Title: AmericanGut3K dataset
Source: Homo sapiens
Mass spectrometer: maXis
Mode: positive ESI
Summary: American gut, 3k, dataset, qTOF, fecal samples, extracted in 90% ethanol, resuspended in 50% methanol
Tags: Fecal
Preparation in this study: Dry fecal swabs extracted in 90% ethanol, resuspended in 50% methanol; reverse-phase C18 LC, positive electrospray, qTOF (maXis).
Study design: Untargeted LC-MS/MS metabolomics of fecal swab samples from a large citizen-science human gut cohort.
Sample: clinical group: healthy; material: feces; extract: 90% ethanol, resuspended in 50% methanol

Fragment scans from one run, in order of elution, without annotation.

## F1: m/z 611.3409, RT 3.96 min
m/z (Th): 180.1008 303.1686 611.3472 133.0874 305.1848 89.0597 177.1088 155.0966 124.0769 484.2364 290.1021 609.3428 181.1058 234.1543 162.0891 136.9668 202.0835 115.0567 422.7694 120.0801 221.1380 360.1267 591.7121 287.1275 317.1431 144.0777 359.0193 431.2242 483.2542 182.0790 260.1449 151.0672 203.1770 282.1437 607.6566 320.1515
Rel. Int.: 100 53 17 14 12 10 9 8 7 7 6 6 6 5 5 4 4 4 4 4 4 4 4 4 4 4 4 4 4 3 3 3 3 3 3 3

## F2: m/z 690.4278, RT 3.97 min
m/z (Th): 690.4309 215.1279 216.1291 259.1553 303.1795 655.3952 133.0872 433.9577 125.0902 435.2778 479.2778 137.0634 249.1156 667.4500 673.3914 688.3761 195.1356 393.1139 201.9060 365.1356 581.6385 252.1839 341.1284 154.0910 275.1354 591.3425 687.2971 225.1437 523.2898 131.1158 167.0227 196.1333 197.1022 448.2007 565.2476 228.1313
Rel. Int.: 100 89 24 22 17 12 9 9 7 7 7 6 6 6 6 6 6 6 5 5 5 5 5 5 5 5 5 5 5 5 5 5 5 5 5 5

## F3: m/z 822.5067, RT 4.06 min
m/z (Th): 215.1258 822.5128 216.1288 133.0865 339.2115 347.2043 241.1381 530.3360 259.1526 391.1659 255.1869 551.3500 190.0727 537.2363 544.8459 682.8224 545.3495 549.8514 497.6801 805.4938 171.1008 265.0946 276.2049 392.9526 79.0566 121.0912 144.0902 197.1179 474.0889 514.1866 726.9535 330.8929 398.2703 523.1915 535.0778 655.3160
Rel. Int.: 100 54 22 20 17 15 14 13 12 12 12 11 11 11 11 11 11 10 10 10 10 10 10 10 9 9 9 9 9 9 9 9 9 9 9 9

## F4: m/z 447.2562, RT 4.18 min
m/z (Th): 447.2567 237.0763 445.2828 331.1650 444.3825 429.1155 124.0768 310.1278 190.0515 307.1965 411.6709 426.1712 112.0463 172.9993 234.0703 293.1797 439.7436 251.0899 147.0799 159.1121 79.0612 221.0675 237.1582 292.0636 429.2005 359.0906 83.0489 86.0975 189.1076 193.0631 199.1674 379.1426 383.1673 434.3289 263.2042 298.8884
Rel. Int.: 100 25 22 13 10 10 8 8 8 8 8 8 8 8 8 8 7 7 7 7 7 7 7 7 7 7 6 6 6 6 6 6 6 6 6 6

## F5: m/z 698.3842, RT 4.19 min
m/z (Th): 280.1164 407.2204 405.2006 208.0944 264.1240 282.1346 303.1670 408.2184 210.1098 406.2017 343.1683 679.3721 389.2010 281.1161 698.3887 429.2029 236.0881 335.1905 252.1236 554.2760 301.1525 492.2425 192.1015 166.0870 200.1456 283.1450 384.1725 593.3312 594.3387 210.1370 696.3611 379.2193 680.4121 253.1318 213.1255 347.1918
Rel. Int.: 100 57 40 32 27 21 19 19 18 18 17 17 16 15 13 13 13 12 12 12 12 11 11 9 9 9 9 9 8 8 8 7 7 7 7 7

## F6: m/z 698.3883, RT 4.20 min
m/z (Th): 280.1171 407.2156 281.1235 405.2015 252.1255 679.3796 379.2308 303.1683 264.1231 192.1027 208.0987 408.2255 254.1366 262.1056 554.2781 174.0890 344.1723 220.1041 282.1328 387.1922 345.1780 301.1524 347.1974 210.1132 698.3972 430.2086 593.3497 216.1007 175.0912 163.0821 162.0891 296.1523 404.2122 222.1204 389.1968 304.1778
Rel. Int.: 100 41 33 29 28 26 25 25 22 22 21 21 20 20 18 17 17 16 14 14 13 13 13 12 12 12 12 10 10 9 9 9 9 8 8 8

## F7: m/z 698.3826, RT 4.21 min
m/z (Th): 280.1167 407.2173 252.1232 264.1239 405.2005 262.1065 208.0954 408.2229 344.1728 180.1076 679.3733 303.1740 387.1890 389.2085 343.1626 301.1579 406.2041 210.1111 379.2194 254.1372 282.1342 263.1043 220.0931 593.3342 492.2361 225.1369 271.1441 351.8265 370.1859 682.3954 361.2163 582.1505 552.2399 554.2864 563.8220 695.3610
Rel. Int.: 100 48 24 21 19 18 17 16 14 14 14 13 13 12 12 11 9 9 9 9 8 7 7 7 6 6 6 6 6 6 6 6 5 5 5 5

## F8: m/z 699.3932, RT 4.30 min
m/z (Th): 407.2176 280.1183 282.1328 408.2208 264.1213 379.2188 405.2061 192.1015 335.1968 208.0941 220.0979 210.1092 554.2865 180.1014 347.1961 174.0903 166.0839 132.0778 389.1951 254.1387 348.1988 410.2224 222.1149 593.3348 283.1426 344.1729 392.7515 405.1665 223.1152 281.1255 380.2291 126.0906 595.3555 596.3500 265.1233 599.3099
Rel. Int.: 100 52 31 22 18 15 10 10 10 10 9 8 8 8 8 7 7 7 7 6 6 6 6 5 5 5 5 5 5 5 4 4 4 4 4 4

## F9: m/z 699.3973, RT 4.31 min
m/z (Th): 407.2185 280.1170 282.1318 408.2147 379.2178 389.2041 283.1424 345.1794 254.1369 264.1243 192.1035 405.2027 208.0949 343.1594 174.0900 281.1157 344.1756 347.2002 387.1808 595.3405 348.2005 596.3518 220.0949 210.1052 380.2301 697.3849 265.1177 361.2175 277.1179 593.3329 407.1384 630.2647 367.1608 126.0904 132.0814 162.0869
Rel. Int.: 100 60 35 31 21 13 12 9 9 8 8 7 7 7 6 6 6 6 6 6 5 5 4 4 4 4 4 4 3 3 3 3 3 3 3 3

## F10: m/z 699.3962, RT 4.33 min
m/z (Th): 407.2182 280.1174 282.1332 408.2185 281.1165 192.1028 174.0913 347.1962 389.2072 210.1096 283.1377 208.0945 264.1167 344.1744 595.3516 379.2210 405.2006 697.3779 593.3304 166.0888 220.0930 337.2033 343.1747 301.1508 206.0854 409.2427 283.1105 390.2063 406.2124 409.2051 180.1011 345.1795 377.2169 254.1398 181.1037 335.1972
Rel. Int.: 100 43 26 23 15 14 14 13 11 11 10 9 8 8 8 8 8 6 5 5 5 5 5 4 4 4 4 4 4 4 4 4 3 3 3 3

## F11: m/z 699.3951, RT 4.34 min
m/z (Th): 407.2187 280.1181 282.1324 408.2233 192.0998 208.0974 380.2260 389.2093 379.2250 595.3453 303.1696 347.1958 264.1226 220.0977 166.0852 174.0898 252.1257 405.1976 409.2117 254.1355 162.0918 301.1434 593.3267 470.2588 222.1143 281.1192 343.1672 596.3493 461.7376 348.2013 186.0918 275.1715 572.2874 681.4036 194.1165 284.1343
Rel. Int.: 100 27 27 19 14 10 8 8 7 6 6 6 6 5 5 4 4 4 4 4 4 3 3 3 3 3 3 3 3 3 3 2 2 2 2 2

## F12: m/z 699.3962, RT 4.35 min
m/z (Th): 407.2176 282.1323 408.2186 280.1170 264.1225 389.2068 347.1937 174.0893 379.2184 192.1014 210.1143 335.1982 283.1359 348.1967 409.2267 593.3348 281.1234 208.0986 178.0887 254.1405 345.1816 220.1031 390.2123 681.3962 405.1962 554.2955 697.3763 344.1678 222.1146 209.1039 133.0836 265.1267 470.2652 275.1717 387.1932
Rel. Int.: 100 37 20 19 13 10 9 9 8 8 6 5 5 4 4 4 4 3 3 3 3 3 3 3 3 3 3 3 2 2 2 2 2 2 2

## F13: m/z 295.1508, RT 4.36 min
m/z (Th): 295.1484 153.1279 219.2060 196.1183 223.0589 144.0993 233.1209 205.1915 218.1371 93.0324 83.0867 176.1113 189.1578 125.0865 213.0083 235.1315 124.0752 250.9340 219.0325 277.0557 279.0826 293.1849 162.9165
Rel. Int.: 100 16 12 11 11 10 10 10 9 9 9 9 8 8 8 8 7 7 6 6 6 6 5

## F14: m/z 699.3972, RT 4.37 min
m/z (Th): 407.2185 282.1311 408.2244 210.1146 280.1199 264.1231 347.1925 192.0996 595.3528 379.2262 133.0868 344.1733 345.1776 174.0877 180.1059 220.0963 281.1214 389.2126 132.0829 208.0969 283.1306 594.3459 265.1255 377.2099 380.2280 398.2734 303.1689 343.1641 126.0904 696.1697 179.0985 222.1145 550.9491 397.2722 405.2143 182.1182
Rel. Int.: 100 35 22 19 18 13 10 9 6 6 5 5 4 4 4 4 3 3 3 3 3 3 3 3 3 3 3 3 3 3 2 2 2 2 2 2

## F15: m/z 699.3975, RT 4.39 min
m/z (Th): 407.2166 282.1327 408.2177 347.1959 379.2211 280.1168 264.1224 389.2075 303.1690 345.1760 265.1266 210.1151 283.1404 405.1999 174.0919 192.1054 407.1590 252.1247 556.2963 397.2819 133.0849 406.2005 596.3541 254.1392 180.0971 405.2294 281.1172 638.3062 293.1835 319.1972 334.7216 164.9197 346.1513 129.0206 380.2249 595.3387
Rel. Int.: 100 26 26 17 15 14 12 8 7 7 6 5 5 5 5 5 5 4 4 3 3 3 3 3 3 3 3 3 3 3 3 3 3 2 2 2

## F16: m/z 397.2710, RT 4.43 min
m/z (Th): 397.2742 203.1027 395.2827 377.2769 381.3113 359.2695 289.1577 264.1231 229.1336 290.1556 175.0741 197.1196 84.0333 378.2866 87.9089 162.1342 362.2386 367.1424 334.1546 382.3167 177.0914 180.1728 77.0392 124.0741 163.1628 187.1490 259.9650 261.0306 308.2116 228.1035 233.0668 245.1900 357.2653 395.1740 216.9154 191.0835
Rel. Int.: 100 15 13 13 11 10 10 8 8 8 7 7 7 7 7 7 7 7 6 6 6 6 6 6 6 6 6 6 6 5 5 5 5 5 5 5

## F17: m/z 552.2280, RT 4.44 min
m/z (Th): 529.2134 530.2158 511.2071 493.1954 413.2373 549.3347 319.1571 414.2346 395.2308 547.2187 531.2190 535.2912 449.2665 550.3622 432.2337 136.9228 494.1953 396.2321 318.8183 415.2452 429.2307 513.1932 168.1039 491.8503 163.0402 550.4067 251.0957 431.2453 496.1903 225.0119 218.1467 349.0666 393.2038 247.1072 532.2031 512.2198
Rel. Int.: 100 48 40 40 32 19 18 16 16 16 15 14 11 11 11 11 10 10 9 9 9 9 9 9 9 9 9 9 9 8 7 7 7 7 7 7

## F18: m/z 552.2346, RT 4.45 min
m/z (Th): 529.2125 413.2344 530.2180 395.2272 511.2059 493.1889 549.3967 431.2478 414.2280 494.1957 547.2273 89.0592 409.1881 273.1134 254.9875 265.1049 531.2167 225.1449 295.2231 161.1338 396.2265 449.2556 432.2454 433.2538 235.1837 393.2111 341.1838 198.1157 233.1508 332.6685 379.4031 505.3022 397.2392 411.2247 415.2432 533.3140
Rel. Int.: 100 57 33 33 30 29 22 21 18 15 11 10 10 10 10 10 9 9 9 8 8 8 7 7 7 7 7 7 7 7 7 7 7 7 7 7

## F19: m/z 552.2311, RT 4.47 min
m/z (Th): 529.2189 413.2365 511.2009 431.2482 493.1922 395.2287 530.2098 414.2318 549.3970 531.2186 512.2123 547.2343 396.2307 253.1201 548.2344 235.1136 550.4049 154.9369 305.1914 207.1086 349.0596 231.0714 449.2708 495.1928 199.0743 319.1597 384.0428 300.1880 549.3168 549.3574 147.1177 357.2654 128.0857 301.1446 301.2243 413.1748
Rel. Int.: 100 77 54 38 37 34 30 19 19 19 17 12 12 10 10 9 9 9 8 8 8 8 7 7 7 7 7 7 6 6 6 6 6 6 6 6

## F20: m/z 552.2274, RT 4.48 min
m/z (Th): 529.2159 511.2035 413.2343 530.2150 493.1992 395.2298 549.4003 547.2242 414.2365 531.2208 548.2254 431.2440 305.1402 432.2383 166.0954 267.1000 549.3101 396.2324 221.1555 494.1937 495.2115 411.2183 337.1657 449.2627 512.2108 538.9872 147.1203 229.1572 345.1801 395.4858 537.2963 414.3119 213.0943 550.4162 175.1579 228.0602
Rel. Int.: 100 40 39 30 26 20 15 12 12 8 8 7 7 7 6 6 6 6 5 5 5 5 5 5 5 5 5 4 4 4 4 4 4 4 4 4

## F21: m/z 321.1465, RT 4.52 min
m/z (Th): 321.1453 205.0976 194.1181 131.0341 217.1045 241.1422 207.0766 135.1063 263.1652 171.0785 319.1719 177.1215 284.1172 171.1160 229.0228 151.1123 171.1342 166.0448 168.0786 317.1525 215.1667 304.2088 81.0678 241.0356 301.1303
Rel. Int.: 100 14 11 11 10 9 9 9 9 8 8 8 7 7 6 6 6 6 5 5 5 5 5 5 5

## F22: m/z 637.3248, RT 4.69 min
m/z (Th): 345.1473 589.3036 346.1452 464.2282 635.3915 299.1443 465.2270 144.0740 136.0065 99.9905 131.0709 227.1169 276.1870 346.1836 465.2664 285.0689 484.6522 354.0789 509.0080 587.8553 321.0860 557.0654 471.7241 226.1631 244.0835 281.1226 346.3020 363.2217 617.4432 102.0660 235.7958 263.1390 286.1346 402.7509 406.2106 177.0675
Rel. Int.: 100 24 20 13 13 11 9 8 8 8 8 7 7 7 7 7 6 6 6 6 6 6 6 6 6 6 6 6 6 5 5 5 5 5 5 5

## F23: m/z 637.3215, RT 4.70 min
m/z (Th): 345.1438 301.1526 346.1544 589.3024 464.2299 635.4025 315.2000 635.2983 637.3152 590.3057 245.1340 634.3531 180.1022 195.0985 345.1001 447.9772 420.2137 493.6829 347.2014 180.0147 417.1975 171.0708 313.1578 475.1776 563.8140 303.1865 387.2436 541.3309 214.1465 329.1628 419.2254 462.2148 514.2358 430.0959 343.2069 445.3278
Rel. Int.: 100 41 30 30 29 25 19 19 19 18 16 16 16 14 14 14 13 13 13 12 12 12 12 12 12 11 11 11 11 11 11 11 11 11 10 10

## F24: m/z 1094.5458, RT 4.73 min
m/z (Th): 134.0601 1094.5460 152.0709 639.4114 171.1145 470.3338 638.4124 595.3412 301.1984 180.1027 975.0882 618.3490 259.0845 365.2284 556.1880 615.3296 730.2968 363.1922 101.0570 914.3039 164.0629 501.2717 670.3039 965.6788 182.1061 568.3427 568.6849 173.1351 245.1444 561.3829 997.4084 303.1804 753.3375 763.9050 972.3582 127.0407
Rel. Int.: 100 57 41 26 21 19 17 16 15 13 13 12 12 12 12 11 11 11 11 11 10 10 10 10 10 10 10 10 10 10 9 9 9 9 9 9

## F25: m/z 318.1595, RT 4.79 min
m/z (Th): 180.1018 242.0675 224.0571 181.1020 222.0417 206.0481 204.0306 121.0992 207.0472 303.1643 210.0494 120.0792 240.0493 273.2277 301.2634 229.1649 184.1116 222.0079 306.1411 83.0825 131.0163 134.0275 179.0966 123.0141 261.1481 155.0313 96.0817 138.0702 274.9205 178.0513 258.0640 124.0734 177.0266 182.0477 241.0571 157.1041
Rel. Int.: 100 16 14 12 11 9 9 8 7 7 6 6 6 5 5 4 4 4 4 4 4 4 4 3 3 3 3 3 3 3 3 3 3 3 3 3

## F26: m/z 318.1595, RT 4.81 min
m/z (Th): 180.1015 224.0594 242.0682 171.1382 303.1672 138.0923 137.0583 206.0485 126.0968 222.0417 240.0591 181.1033 256.2584 305.1707 243.0731 204.0311 166.0862 236.0563 184.1469 161.1313 271.1631 133.1008 160.0882 183.0263 196.0624 157.1026 183.1293 243.1179 97.1011 132.0764 135.1199 241.1948 182.1106 256.0833 151.1075 249.1738
Rel. Int.: 100 28 20 19 14 13 11 9 7 6 6 5 5 5 5 4 4 4 4 4 4 3 3 3 3 3 3 3 3 3 3 3 3 3 3 3

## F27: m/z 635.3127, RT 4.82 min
m/z (Th): 635.3107 367.1526 242.0689 349.1399 633.3752 347.1239 510.2299 180.1020 331.1337 633.2962 457.2185 456.2206 205.1022 385.1484 133.0826 350.1338 511.2473 207.0516 201.1056 633.2444 305.1574 335.1316 505.9930 508.2171 617.3439 206.0634 217.1612 224.0651 453.1913 196.1415 335.1843 365.1381 597.3811 126.0223 433.2799 454.2012
Rel. Int.: 100 62 60 60 39 28 27 25 24 23 21 20 19 16 13 12 11 10 10 9 9 9 8 8 8 8 8 8 8 8 8 8 7 7 7 7

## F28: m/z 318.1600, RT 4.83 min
m/z (Th): 180.1022 171.1386 137.0592 242.0694 206.0509 224.0607 181.1054 180.0727 121.0979 162.0895 84.0845 222.0418 132.1070 218.0471 182.8019 210.0428 277.2316 293.1800 177.0382 160.0459 301.7714 134.1016 214.8703 228.0486 295.0859 136.9159 138.0603 161.1351 168.1014 173.0142 223.1232 194.0465 199.0073 149.0941 199.1117 110.0933
Rel. Int.: 100 39 31 23 17 15 13 10 10 9 8 8 7 7 6 6 6 6 5 5 5 5 5 5 5 4 4 4 4 4 4 4 4 4 4 3

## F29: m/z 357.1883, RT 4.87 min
m/z (Th): 357.1871 355.2516 145.1028 147.0810 187.0590 255.2084 109.0959 175.1448 133.0629 135.1128 161.0945 231.0826 231.9183 102.0907 153.0899 355.0702 253.0796 198.8751 215.1751 107.0802 131.0871 188.0717 200.1522 190.1670 201.1660 213.1596 219.1353 227.1771 235.0672 298.1073 299.1902 150.9790 137.0992 293.1353 347.0693 182.0481
Rel. Int.: 100 16 6 5 4 4 4 4 3 3 3 3 3 3 3 3 3 3 3 3 3 3 3 2 2 2 2 2 2 2 2 2 2 2 2 2

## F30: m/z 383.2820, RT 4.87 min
m/z (Th): 171.1377 365.2492 172.1416 366.2523 381.3109
Rel. Int.: 100 10 10 3 3
